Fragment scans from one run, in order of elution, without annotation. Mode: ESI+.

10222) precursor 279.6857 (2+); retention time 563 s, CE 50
++++ (50-100%): [279.686]
+++ (15-50%): [206.152,183.149,120.081,84.081,306.217]
++ (4-15%): [70.065,60.081,138.092,67.054,240.170,334.207,153.612,241.153]

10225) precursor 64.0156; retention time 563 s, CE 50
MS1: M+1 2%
++++ (50-100%): [49.768,48.341]

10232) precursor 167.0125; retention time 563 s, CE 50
++++ (50-100%): [45.743,46.031,137.038,60.235]

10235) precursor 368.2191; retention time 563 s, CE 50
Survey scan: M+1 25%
++++ (50-100%): [83.539,312.202,87.420,78.732,50.806,113.003,79.595,153.187,62.228,58.595]

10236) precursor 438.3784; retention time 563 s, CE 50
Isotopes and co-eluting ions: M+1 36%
++++ (50-100%): [356.950,59.183,207.824,56.181]

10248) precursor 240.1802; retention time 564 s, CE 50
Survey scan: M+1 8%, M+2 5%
++++ (50-100%): [55.631,61.663,50.323,102.202,54.253,87.707]

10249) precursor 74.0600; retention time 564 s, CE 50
++++ (50-100%): [46.065]
++ (4-15%): [74.060]

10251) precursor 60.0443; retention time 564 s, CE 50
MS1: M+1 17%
++++ (50-100%): [60.044]
+++ (15-50%): [43.018]
+ (0-4%): [42.034,43.340]

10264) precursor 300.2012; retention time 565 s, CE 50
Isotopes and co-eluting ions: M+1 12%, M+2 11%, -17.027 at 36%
++++ (50-100%): [132.891,186.331,59.645,216.750,85.523,186.713]

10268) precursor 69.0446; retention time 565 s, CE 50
++++ (50-100%): [69.045]
++ (4-15%): [48.510,42.431,56.114,62.447,54.452]

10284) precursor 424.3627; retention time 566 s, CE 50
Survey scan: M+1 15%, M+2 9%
++++ (50-100%): [53.811]

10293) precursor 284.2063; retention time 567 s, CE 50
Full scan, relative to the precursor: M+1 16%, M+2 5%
++++ (50-100%): [216.777,66.766,157.021,261.410]

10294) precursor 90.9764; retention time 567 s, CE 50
++++ (50-100%): [58.251,51.877,78.764,68.307]

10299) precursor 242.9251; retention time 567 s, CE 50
++++ (50-100%): [142.118,144.876]

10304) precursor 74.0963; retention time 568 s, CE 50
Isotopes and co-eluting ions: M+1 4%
++++ (50-100%): [74.096]
++ (4-15%): [46.065]

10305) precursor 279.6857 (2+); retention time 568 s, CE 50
++++ (50-100%): [279.686]
+++ (15-50%): [206.152,84.081,120.081,183.149]
++ (4-15%): [70.065,306.216,138.091,60.081,240.170,67.054]
+ (0-4%): [206.653,241.154,195.150]

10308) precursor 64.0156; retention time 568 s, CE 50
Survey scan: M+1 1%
++++ (50-100%): [42.585,40.042,53.990,55.809]

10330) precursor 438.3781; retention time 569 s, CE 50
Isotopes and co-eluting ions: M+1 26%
++++ (50-100%): [231.041,86.958,89.255,205.100,342.463]

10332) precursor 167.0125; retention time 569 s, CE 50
++++ (50-100%): [84.960]
+++ (15-50%): [158.868,146.013]

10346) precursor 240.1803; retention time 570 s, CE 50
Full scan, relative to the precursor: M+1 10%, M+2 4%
++++ (50-100%): [193.688,89.535,197.169]

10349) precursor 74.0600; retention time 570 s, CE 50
++++ (50-100%): [46.065]

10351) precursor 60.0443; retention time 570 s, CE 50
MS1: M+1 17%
++++ (50-100%): [60.044]
+++ (15-50%): [43.018]
+ (0-4%): [42.034,40.093]

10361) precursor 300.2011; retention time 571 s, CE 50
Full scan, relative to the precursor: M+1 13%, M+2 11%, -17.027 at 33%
++++ (50-100%): [156.199,102.242,60.455]

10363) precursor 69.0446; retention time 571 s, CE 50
++++ (50-100%): [69.045]
++ (4-15%): [43.399,62.636]

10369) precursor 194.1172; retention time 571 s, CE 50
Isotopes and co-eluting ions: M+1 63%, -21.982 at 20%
++++ (50-100%): [135.044,194.118]
+++ (15-50%): [58.065,107.049]

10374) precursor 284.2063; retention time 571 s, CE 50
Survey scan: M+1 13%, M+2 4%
++++ (50-100%): [85.974,119.093]

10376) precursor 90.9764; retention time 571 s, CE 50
++++ (50-100%): [79.197,43.597,47.759]

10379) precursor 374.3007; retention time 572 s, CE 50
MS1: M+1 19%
++++ (50-100%): [345.083,318.087,287.458,94.582,174.371]

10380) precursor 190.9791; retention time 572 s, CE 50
++++ (50-100%): [105.963,71.553,57.286]

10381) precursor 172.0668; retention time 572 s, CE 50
++++ (50-100%): [77.027,60.057]
+++ (15-50%): [59.327,67.054,74.366,46.864,74.471,44.402,115.450,47.132]

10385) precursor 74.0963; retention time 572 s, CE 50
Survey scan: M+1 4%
++++ (50-100%): [74.096]
++ (4-15%): [46.065]

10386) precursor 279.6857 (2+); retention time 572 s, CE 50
++++ (50-100%): [279.686]
+++ (15-50%): [206.152,84.081,120.081,183.149,70.065,306.218]
++ (4-15%): [240.170,138.091,60.081,67.054,128.107,206.654,195.149]

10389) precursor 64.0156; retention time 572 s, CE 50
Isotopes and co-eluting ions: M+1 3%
++++ (50-100%): [59.426,50.788,47.609,45.504,47.119,49.656,46.727,50.363,48.193,57.152,62.021,45.434,43.248,40.481]

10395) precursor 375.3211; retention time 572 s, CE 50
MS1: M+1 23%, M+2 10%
++++ (50-100%): [87.352,86.653,224.203,68.401]

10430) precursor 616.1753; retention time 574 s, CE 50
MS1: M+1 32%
++++ (50-100%): [616.175,498.150,557.164]
+++ (15-50%): [497.145,483.126,231.769,294.165]
++ (4-15%): [204.779]

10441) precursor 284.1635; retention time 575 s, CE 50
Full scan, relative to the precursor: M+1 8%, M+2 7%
++++ (50-100%): [239.106]
+++ (15-50%): [240.109]
++ (4-15%): [131.118]

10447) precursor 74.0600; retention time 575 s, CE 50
++++ (50-100%): [46.065]
++ (4-15%): [74.060]

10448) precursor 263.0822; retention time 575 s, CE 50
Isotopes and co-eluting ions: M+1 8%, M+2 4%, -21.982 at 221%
++++ (50-100%): [263.085]
+++ (15-50%): [108.540]
++ (4-15%): [111.528]

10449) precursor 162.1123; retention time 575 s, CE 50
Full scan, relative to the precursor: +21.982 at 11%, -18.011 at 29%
++++ (50-100%): [162.113]
+++ (15-50%): [103.039]

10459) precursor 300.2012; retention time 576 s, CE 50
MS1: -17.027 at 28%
++++ (50-100%): [144.088,93.763,91.442,265.422,262.713,59.061,76.783,70.838]

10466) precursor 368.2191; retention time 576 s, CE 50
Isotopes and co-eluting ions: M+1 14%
++++ (50-100%): [186.494,202.547,178.942,64.123,99.362]

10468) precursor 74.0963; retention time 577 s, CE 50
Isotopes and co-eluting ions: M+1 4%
++++ (50-100%): [74.096]
++ (4-15%): [46.065]

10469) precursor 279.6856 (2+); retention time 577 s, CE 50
++++ (50-100%): [279.686,206.152]
+++ (15-50%): [120.081,84.081,183.149,306.218,70.065]
++ (4-15%): [60.081,195.151,240.170,67.054,153.612,206.653,276.550]

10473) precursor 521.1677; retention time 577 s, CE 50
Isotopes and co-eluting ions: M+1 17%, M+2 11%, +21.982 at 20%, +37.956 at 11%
++++ (50-100%): [283.070]
++ (4-15%): [261.090]
+ (0-4%): [283.110,117.872,78.950]

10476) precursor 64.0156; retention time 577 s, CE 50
++++ (50-100%): [49.818,41.167]

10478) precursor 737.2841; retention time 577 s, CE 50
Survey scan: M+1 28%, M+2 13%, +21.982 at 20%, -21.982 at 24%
++++ (50-100%): [261.088]
++ (4-15%): [157.133]

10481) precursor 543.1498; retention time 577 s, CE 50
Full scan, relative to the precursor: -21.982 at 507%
++++ (50-100%): [283.070]
+++ (15-50%): [305.015,287.084,184.047]

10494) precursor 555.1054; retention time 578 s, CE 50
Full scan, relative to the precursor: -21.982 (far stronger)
++++ (50-100%): [317.007]
++ (4-15%): [286.995,312.227,182.822]

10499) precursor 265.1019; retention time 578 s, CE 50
++++ (50-100%): [247.092]
+++ (15-50%): [114.072]
++ (4-15%): [191.025,208.008]

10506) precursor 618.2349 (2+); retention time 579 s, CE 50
++++ (50-100%): [261.088]
+++ (15-50%): [228.429,702.695,436.451,129.281]

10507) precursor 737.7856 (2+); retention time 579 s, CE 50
++++ (50-100%): [261.088]
++ (4-15%): [262.090]
+ (0-4%): [157.133]

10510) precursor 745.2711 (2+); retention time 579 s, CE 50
++++ (50-100%): [261.088]
+++ (15-50%): [277.062,507.170,532.674,290.647]
++ (4-15%): [929.221]

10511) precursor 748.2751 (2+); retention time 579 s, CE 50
++++ (50-100%): [261.087,283.069]
+++ (15-50%): [264.508,330.557,433.208,161.684]

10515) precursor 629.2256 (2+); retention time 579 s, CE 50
++++ (50-100%): [151.790,469.767,209.342]

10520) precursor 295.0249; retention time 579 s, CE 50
++++ (50-100%): [295.026]
++ (4-15%): [63.944,111.023]

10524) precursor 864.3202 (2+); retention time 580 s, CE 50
++++ (50-100%): [261.088,277.062]
++ (4-15%): [499.185,365.029,618.431,303.570,1132.261,1422.989,160.506,157.133,228.423]

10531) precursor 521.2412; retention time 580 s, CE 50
++++ (50-100%): [283.071]
++ (4-15%): [136.917,377.835,204.966]

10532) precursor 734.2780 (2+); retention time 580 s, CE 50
++++ (50-100%): [239.106,515.153,277.054]
+++ (15-50%): [295.064]
++ (4-15%): [708.452,288.085,470.736,165.970,184.483,266.076]

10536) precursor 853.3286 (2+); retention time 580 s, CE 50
++++ (50-100%): [239.106,277.061]
++ (4-15%): [515.152,565.755,1074.858]

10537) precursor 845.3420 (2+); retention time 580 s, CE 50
++++ (50-100%): [239.106,261.088]
++ (4-15%): [499.191,1270.095,951.823,322.090,230.405]

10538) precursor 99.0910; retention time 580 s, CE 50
++++ (50-100%): [99.092,63.044,53.621,46.067,89.251]

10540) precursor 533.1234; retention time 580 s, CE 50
++++ (50-100%): [297.022]
+++ (15-50%): [296.024]
++ (4-15%): [338.049,295.029]
+ (0-4%): [266.976,337.051]

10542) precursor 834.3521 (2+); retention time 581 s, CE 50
++++ (50-100%): [239.106]
++ (4-15%): [827.881,1192.366,243.892,246.203,193.594]
+ (0-4%): [345.112]

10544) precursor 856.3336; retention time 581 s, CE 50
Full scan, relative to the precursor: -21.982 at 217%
++++ (50-100%): [261.089]
+++ (15-50%): [239.105,239.801,276.335]

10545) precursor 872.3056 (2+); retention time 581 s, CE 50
++++ (50-100%): [277.061]
+++ (15-50%): [361.551,599.398]
++ (4-15%): [218.020]

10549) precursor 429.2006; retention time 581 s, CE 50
++++ (50-100%): [239.107,347.017,260.268,77.092]

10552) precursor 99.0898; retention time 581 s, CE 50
++++ (50-100%): [99.092,94.859,50.974,53.119,59.543,73.524]

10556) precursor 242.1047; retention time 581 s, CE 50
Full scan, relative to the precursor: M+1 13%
++++ (50-100%): [131.118]
+++ (15-50%): [89.991,155.899,133.124]

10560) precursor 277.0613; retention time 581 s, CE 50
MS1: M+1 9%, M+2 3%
++++ (50-100%): [277.062]
+ (0-4%): [236.217]

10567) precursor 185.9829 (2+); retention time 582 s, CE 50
++++ (50-100%): [100.967]
+++ (15-50%): [59.941,141.994,228.428,118.978,78.582,366.142]
++ (4-15%): [89.454]

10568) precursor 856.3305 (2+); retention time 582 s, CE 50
++++ (50-100%): [261.088]
+++ (15-50%): [418.280,542.048,384.643]

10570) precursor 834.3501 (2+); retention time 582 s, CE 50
++++ (50-100%): [239.105]
+++ (15-50%): [241.102]
++ (4-15%): [1624.965,773.505,967.248,496.054,566.895,352.930,870.731,1358.511,439.291,172.974,155.730]

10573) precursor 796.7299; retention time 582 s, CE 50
++++ (50-100%): [159.719,443.451]

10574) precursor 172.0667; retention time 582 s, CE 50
++++ (50-100%): [77.027]
+++ (15-50%): [60.056,141.923,63.972]

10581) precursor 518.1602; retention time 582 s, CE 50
++++ (50-100%): [279.062,94.975,317.796,95.107]

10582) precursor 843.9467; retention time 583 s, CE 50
++++ (50-100%): [135.648,263.984,291.667,225.055]

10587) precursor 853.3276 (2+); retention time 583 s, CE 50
++++ (50-100%): [239.106]
+++ (15-50%): [277.061]
++ (4-15%): [240.109,1418.853,278.062,849.727,857.707,574.027,151.420,279.058]

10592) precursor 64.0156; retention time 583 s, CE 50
++++ (50-100%): [60.460,47.669,61.167,50.468,50.135,53.377,44.207,50.109,48.226,46.528,57.679,53.702,40.490,60.157]

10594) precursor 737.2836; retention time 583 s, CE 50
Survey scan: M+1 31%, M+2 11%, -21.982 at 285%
++++ (50-100%): [261.088]
++ (4-15%): [157.133]

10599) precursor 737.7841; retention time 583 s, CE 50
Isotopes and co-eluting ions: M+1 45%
++++ (50-100%): [261.088]
++ (4-15%): [262.090]
+ (0-4%): [157.133]

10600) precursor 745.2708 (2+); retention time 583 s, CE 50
++++ (50-100%): [261.088]
+++ (15-50%): [270.801,204.797,183.179,160.324]

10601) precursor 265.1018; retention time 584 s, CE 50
++++ (50-100%): [247.092]
+++ (15-50%): [114.072]
++ (4-15%): [154.091,215.864,165.965]

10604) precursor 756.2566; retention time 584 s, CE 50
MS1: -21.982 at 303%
++++ (50-100%): [279.059,277.062,280.064]
+++ (15-50%): [166.085]

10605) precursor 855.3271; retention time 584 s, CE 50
++++ (50-100%): [239.107]
+++ (15-50%): [277.060,241.104,240.110,378.323,167.991]

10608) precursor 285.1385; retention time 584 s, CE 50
++++ (50-100%): [240.109,241.104]
+++ (15-50%): [61.581]

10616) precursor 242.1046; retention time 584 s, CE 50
++++ (50-100%): [131.118,70.065]
+++ (15-50%): [156.036,88.076,132.121,215.917]

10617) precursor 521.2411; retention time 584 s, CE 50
++++ (50-100%): [283.071]
+++ (15-50%): [470.918,342.850]

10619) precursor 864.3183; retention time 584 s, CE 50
++++ (50-100%): [261.088]
+++ (15-50%): [277.062]
++ (4-15%): [159.028,765.945]

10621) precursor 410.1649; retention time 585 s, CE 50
++++ (50-100%): [239.107]
+++ (15-50%): [292.848,138.896,252.299]

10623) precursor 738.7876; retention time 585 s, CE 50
++++ (50-100%): [261.088]
+++ (15-50%): [262.091]
++ (4-15%): [263.084,157.133]

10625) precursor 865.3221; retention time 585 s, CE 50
++++ (50-100%): [261.088]
+++ (15-50%): [277.062,262.090,753.976]

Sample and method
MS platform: Thermo Orbitrap Exploris 240
Run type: pooled QC
Sample: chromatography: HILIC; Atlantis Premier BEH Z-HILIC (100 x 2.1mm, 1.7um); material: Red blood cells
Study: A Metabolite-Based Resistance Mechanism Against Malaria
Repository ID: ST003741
